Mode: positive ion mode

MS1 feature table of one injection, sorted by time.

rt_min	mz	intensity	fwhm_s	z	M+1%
15.10	366.314	5.1e1	3	-	-
15.10	380.330	4.4e1	4	-	-
15.10	644.605	3.4e1	5	-	-
15.10	313.901	3.0e1	13	-	-
15.11	528.416	1.4e2	23	-	-
15.11	642.537	6.8e1	3	-	-
15.11	616.469	6.0e1	9	-	-
15.11	540.444	5.8e1	3	-	-
15.11	379.298	5.5e1	9	-	-
15.11	349.256	5.1e1	4	-	-
15.11	537.503	5.0e1	6	-	-
15.11	644.485	3.5e1	7	-	-
15.11	553.433	3.2e1	5	-	-
15.12	578.553	8.7e1	7	-	-
15.12	455.415	6.3e1	3	-	-
15.12	597.493	5.9e1	4	-	-
15.13	614.473	1.0e2	4	-	-
15.13	538.520	8.9e1	6	-	-
15.13	469.435	8.0e1	6	-	-
15.13	415.299	4.6e1	9	-	-
15.13	354.296	4.3e1	6	-	-
15.13	383.207	3.4e1	5	-	-
15.14	424.368	9.4e1	7	1	43
15.14	457.338	4.3e1	5	-	-
15.14	420.349	4.0e1	7	-	-
15.14	568.574	3.8e1	3	-	-
15.14	662.634	3.3e1	3	-	-
15.14	105.962	3.1e1	18	-	-
15.14	511.492	7.4e1	4	-	-
15.14	618.573	6.7e1	9	-	-
15.14	439.387	5.9e1	15	-	-
15.14	142.990	5.5e1	23	-	-
15.14	449.367	5.4e1	7	-	-
15.14	357.255	5.2e1	24	-	-
15.14	146.979	4.6e1	9	-	-
15.14	624.625	4.4e1	5	-	-
15.14	141.924	4.3e1	14	-	-
15.14	760.569	4.2e1	2	-	-
15.14	171.981	3.3e1	7	-	-
15.15	484.382	1.2e2	15	-	-
15.15	524.499	1.0e2	3	-	-
15.15	521.473	9.1e1	10	-	-
15.15	519.455	9.0e1	22	-	-
15.15	284.908	8.3e1	13	-	-
15.15	408.350	6.5e1	15	-	-
15.15	559.485	6.1e1	8	-	-
15.15	489.410	6.0e1	6	-	-
15.15	616.455	5.1e1	5	-	-
15.15	428.416	5.0e1	11	-	-
15.15	486.393	4.4e1	3	-	-
15.16	174.960	7.6e1	15	-	-
15.16	351.268	4.6e1	3	-	-
15.17	563.512	6.7e1	10	-	-
15.17	596.603	4.5e1	5	-	-
15.17	643.509	4.0e1	6	-	-
15.18	492.442	1.5e2	57	-	-
15.18	531.450	9.6e1	7	-	-
15.18	410.344	9.5e1	5	-	-
15.18	560.501	8.8e1	3	-	-
15.18	435.359	8.0e1	20	-	-
15.18	584.486	7.2e1	6	-	-
15.18	450.388	6.9e1	4	-	-
15.18	553.542	4.4e1	8	-	-
15.18	354.291	3.8e1	5	-	-
15.19	141.982	1.4e2	24	-	-
15.19	475.398	1.2e2	13	-	-
15.19	658.512	1.2e2	11	-	-
15.19	495.466	9.8e1	5	-	-
15.19	564.533	9.6e1	21	-	-
15.19	284.908	9.0e1	32	-	-
15.19	115.965	8.8e1	39	-	-
15.19	491.427	8.0e1	3	-	-
15.19	702.523	8.0e1	8	-	-
15.19	456.442	7.6e1	12	-	-
15.19	574.512	6.9e1	10	-	-
15.19	380.322	5.1e1	5	-	-
15.19	471.357	4.4e1	8	-	-
15.19	567.559	4.1e1	3	-	-
15.19	176.952	3.5e1	7	-	-
15.20	466.423	1.6e2	14	-	-
15.20	538.526	1.1e2	5	-	-
15.20	438.388	9.8e1	6	-	-
15.20	481.446	9.4e1	23	-	-
15.20	602.551	8.0e1	5	-	-
15.20	540.534	7.4e1	11	-	-
15.20	450.397	7.2e1	24	-	-
15.20	433.338	6.6e1	4	-	-
15.20	145.956	6.5e1	12	-	-
15.20	588.529	5.7e1	8	-	-
15.20	379.305	4.9e1	3	-	-
15.20	630.588	4.8e1	8	-	-
15.20	568.458	4.7e1	7	-	-
15.20	338.332	3.4e1	5	-	-
15.20	698.629	3.3e1	4	-	-
15.20	660.637	3.1e1	5	-	-
15.20	217.106	3.0e1	11	-	-
15.20	410.346	1.1e2	29	-	-
15.20	476.413	9.3e1	45	-	-
15.20	419.333	8.8e1	7	-	-
15.20	544.467	7.9e1	3	-	-
15.20	594.576	7.8e1	7	-	-
15.20	606.590	6.9e1	3	-	-
15.20	527.422	6.9e1	7	-	-
15.20	587.494	5.9e1	4	-	-
15.20	747.567	4.3e1	7	-	-
15.20	674.502	4.0e1	6	-	-
15.20	176.956	3.6e1	22	-	-
15.20	337.253	3.5e1	7	-	-
15.20	105.960	3.0e1	10	-	-
15.21	519.464	1.0e2	5	-	-
15.21	484.477	9.0e1	15	-	-
15.21	515.416	7.5e1	5	-	-
15.21	567.551	7.4e1	6	-	-
15.21	554.557	7.2e1	5	-	-
15.21	462.389	7.0e1	8	-	-
15.21	499.394	6.3e1	8	-	-
15.21	165.989	6.3e1	37	-	-
15.21	716.540	5.6e1	12	-	-
15.21	730.543	4.8e1	4	-	-
15.21	432.337	4.1e1	8	-	-
15.21	458.358	3.2e1	5	-	-
15.22	223.986	7.8e1	78	-	-
15.22	608.597	7.6e1	5	-	-
15.22	598.487	7.4e1	5	-	-
15.22	455.423	7.2e1	5	-	-
15.22	391.289	5.5e1	8	-	-
15.22	595.589	4.7e1	6	-	-
15.22	662.647	4.5e1	7	-	-
15.22	111.278	4.3e1	30	-	-
15.22	377.316	3.8e1	15	-	-
15.22	415.294	3.6e1	3	-	-
15.22	523.853	3.2e1	8	-	-
15.23	143.960	1.5e2	61	-	-
15.23	505.443	1.0e2	18	-	-
15.23	517.434	8.3e1	12	-	-
15.23	485.378	7.0e1	10	-	-
15.23	411.346	6.5e1	6	-	-
15.23	575.512	6.1e1	4	-	-
15.23	589.521	6.1e1	7	-	-
15.23	790.582	5.1e1	6	-	-
15.23	428.408	4.5e1	8	-	-
15.23	190.975	3.9e1	9	-	-
15.23	804.616	3.1e1	3	-	-
15.24	484.376	1.3e2	6	-	-
15.24	516.441	8.7e1	16	-	-
15.24	437.372	6.7e1	12	-	-
15.24	672.525	6.5e1	12	-	-
15.24	448.372	5.1e1	6	-	-
15.24	351.262	4.4e1	4	-	-
15.24	420.338	4.2e1	3	-	-
15.24	541.551	3.2e1	7	-	-
15.25	478.429	1.2e2	39	-	-
15.25	503.418	9.3e1	10	-	-
15.25	531.459	8.7e1	5	-	-
15.25	545.477	8.1e1	3	-	-
15.25	469.448	7.7e1	6	-	-
15.25	401.278	7.4e1	11	-	-
15.25	425.360	6.7e1	7	-	-
15.25	646.604	6.1e1	4	-	-
15.25	442.432	6.0e1	9	-	-
15.25	636.635	5.9e1	4	-	-
15.25	579.557	5.6e1	3	-	-
15.25	457.342	5.1e1	5	-	-
15.25	630.579	4.9e1	4	-	-
15.25	586.441	4.4e1	5	-	-
15.25	760.565	4.3e1	6	-	-
15.25	291.251	3.4e1	7	-	-
15.25	747.554	3.2e1	3	-	-
15.25	182.960	1.2e2	29	-	-
15.25	479.426	1.1e2	11	-	-
15.25	533.467	1.0e2	16	-	-
15.25	481.440	1.0e2	14	-	-
15.25	547.491	9.4e1	6	-	-
15.25	571.474	8.5e1	19	-	-
15.25	497.478	8.4e1	5	-	-
15.25	599.501	6.7e1	8	-	-
15.25	443.326	6.4e1	7	-	-
15.25	591.545	6.1e1	6	-	-
15.25	660.617	6.0e1	4	-	-
15.25	472.474	5.2e1	5	-	-
15.25	339.263	3.8e1	14	-	-
15.25	395.334	3.8e1	8	-	-
15.25	623.620	3.5e1	4	-	-
15.25	528.532	3.3e1	3	-	-
15.26	572.462	1.4e2	3	-	-
15.26	556.448	1.0e2	4	-	-
15.26	618.591	8.5e1	5	-	-
15.26	604.563	8.4e1	6	-	-
15.26	453.407	7.3e1	29	-	-
15.26	383.217	5.5e1	12	-	-
15.26	471.470	4.2e1	6	-	-
15.26	313.901	3.1e1	5	-	-
15.27	542.441	1.1e2	13	-	-
15.27	523.494	1.0e2	7	-	-
15.27	597.486	5.5e1	4	-	-
15.27	469.352	3.6e1	6	-	-
15.27	256.259	3.5e1	9	-	-
15.28	484.384	1.6e2	4	-	-
15.28	468.446	1.5e2	5	-	-
15.28	521.479	1.2e2	5	-	-
